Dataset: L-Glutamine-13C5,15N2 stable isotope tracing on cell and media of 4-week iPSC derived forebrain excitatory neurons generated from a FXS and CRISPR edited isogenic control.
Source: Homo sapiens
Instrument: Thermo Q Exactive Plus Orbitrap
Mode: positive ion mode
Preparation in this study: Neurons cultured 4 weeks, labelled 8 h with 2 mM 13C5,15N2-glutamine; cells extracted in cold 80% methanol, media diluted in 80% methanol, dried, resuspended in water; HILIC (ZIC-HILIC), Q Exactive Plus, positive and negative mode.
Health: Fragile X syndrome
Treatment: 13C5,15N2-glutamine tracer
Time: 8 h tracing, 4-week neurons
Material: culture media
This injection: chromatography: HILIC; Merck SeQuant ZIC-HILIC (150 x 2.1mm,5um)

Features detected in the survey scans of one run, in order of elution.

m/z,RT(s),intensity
407.003,589,8.3e4
215.094,589,6.6e4
89.060,589,5.0e4
141.051,589,4.9e4
75.058,589,4.1e4
114.067,590,1.0e6
529.970,590,7.9e5
405.009,590,7.8e5
627.949,590,3.2e5
725.926,590,2.0e5
388.181,590,1.9e5
423.032,590,1.5e5
212.085,590,1.1e5
409.017,590,8.7e4
348.070,590,7.6e4
118.061,590,6.9e4
269.169,590,6.5e4
155.107,590,6.2e4
119.090,590,6.1e4
262.051,590,5.7e4
545.959,590,5.4e4
285.200,590,5.2e4
185.165,590,5.1e4
244.033,590,4.5e4
144.048,592,8.6e5
570.999,592,6.4e5
406.005,592,3.3e5
422.036,592,3.0e5
140.038,592,1.6e5
357.170,592,1.4e5
97.029,592,1.1e5
567.970,592,1.0e5
589.044,592,9.5e4
212.106,592,8.5e4
546.999,592,8.0e4
178.086,592,4.3e4
259.190,592,4.3e4
529.986,593,3.3e5
139.098,593,2.6e5
337.171,593,2.1e5
